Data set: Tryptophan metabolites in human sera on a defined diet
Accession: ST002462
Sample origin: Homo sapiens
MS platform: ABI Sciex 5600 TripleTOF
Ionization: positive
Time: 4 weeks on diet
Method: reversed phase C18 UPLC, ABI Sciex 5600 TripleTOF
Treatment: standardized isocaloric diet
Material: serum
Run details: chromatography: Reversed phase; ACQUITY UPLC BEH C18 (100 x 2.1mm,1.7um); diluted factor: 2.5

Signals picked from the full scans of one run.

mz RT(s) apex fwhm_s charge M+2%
135.128 886 2.4e2 14 - -
451.335 886 2.2e2 18 - -
448.401 886 1.9e2 30 - -
447.433 886 1.3e2 25 - -
491.390 886 1.3e2 16 - -
273.199 886 1.1e2 23 - -
187.079 886 1.0e2 11 - -
367.287 886 9.3e1 23 - -
474.360 888 4.0e2 16 - -
163.127 888 3.8e2 7 - -
495.352 888 2.1e2 16 - -
422.311 888 1.4e2 23 - -
436.657 888 1.4e2 21 3 -
215.146 888 7.1e1 14 - -
383.340 890 3.2e2 18 - -
300.177 890 1.6e2 57 - -
279.123 890 1.6e2 30 - -
323.181 890 1.3e2 21 - -
239.114 890 1.1e2 23 - -
259.268 890 1.0e2 16 - -
181.175 890 9.6e1 23 - -
404.833 892 1.3e2 16 - -
391.879 892 9.9e1 23 - -
115.973 892 5.4e1 18 - -
237.190 895 5.2e2 7 - -
149.146 895 4.5e2 7 - -
493.393 895 4.2e2 14 2 -
161.147 895 3.8e2 9 - -
167.158 895 3.7e2 7 - -
409.312 895 3.1e2 18 - -
498.386 895 1.8e2 30 - -
490.917 895 1.8e2 16 - -
358.340 895 1.4e2 18 - -
381.324 895 1.3e2 21 - -
477.371 895 9.7e1 18 - -
417.836 895 8.8e1 18 - -
482.399 897 2.2e2 18 2 -
90.514 897 7.3e1 46 - -
368.260 899 6.2e2 12 - -
480.391 899 5.4e2 12 - -
107.094 899 5.2e2 14 - -
496.392 899 5.0e2 12 - -
296.292 899 4.5e2 14 - -
449.412 899 3.9e2 9 - -
324.326 899 3.9e2 32 - -
479.892 899 3.8e2 21 - -
459.304 899 3.8e2 23 1 -
327.287 899 3.4e2 14 - -
429.420 899 3.4e2 99 - -
251.227 899 3.3e2 23 - -
372.400 899 3.2e2 16 - -
147.130 899 2.9e2 12 - -
93.077 899 2.8e2 12 - -
241.277 899 2.7e2 12 - -
111.089 899 2.6e2 7 - -
367.341 899 2.5e2 16 - -
383.360 899 2.5e2 30 - -
123.127 899 2.4e2 16 - -
497.402 899 2.3e2 14 - -
402.818 899 2.3e2 92 - -
300.176 899 2.2e2 9 - -
433.343 899 1.9e2 9 - -
460.383 899 1.9e2 7 2 -
420.299 899 1.8e2 32 - -
257.273 899 1.8e2 14 - -
256.292 899 1.7e2 23 - -
441.289 899 1.7e2 25 - -
420.801 899 1.6e2 83 - -
305.276 899 1.6e2 21 - -
455.362 899 1.5e2 9 - -
329.304 899 1.5e2 41 - -
483.708 899 1.5e2 18 - -
275.192 899 1.4e2 18 - -
188.073 899 1.4e2 23 - -
97.109 899 1.4e2 11 - -
315.207 899 1.4e2 18 - -
499.432 899 1.2e2 12 - -
85.070 899 1.2e2 18 - -
378.366 899 1.2e2 21 - -
158.169 899 1.1e2 14 - -
393.256 899 1.1e2 18 - -
123.091 899 1.1e2 23 - -
153.141 899 1.1e2 23 - -
356.837 899 1.0e2 21 - -
105.077 899 9.6e1 32 - -
179.122 899 9.3e1 14 - -
99.977 899 8.3e1 55 - -
471.377 902 3.5e2 14 2 -
481.286 902 1.7e2 25 - -
339.384 902 1.6e2 16 - -
118.096 902 1.4e2 94 - -
401.333 904 2.7e2 7 - -
463.392 904 2.3e2 12 - -
485.696 904 2.3e2 18 - -
387.296 904 2.0e2 23 - -
457.342 904 1.6e2 18 - -
327.252 904 1.5e2 18 - -
442.349 904 1.4e2 21 - -
342.823 904 1.2e2 21 - -
363.204 904 1.2e2 30 - -
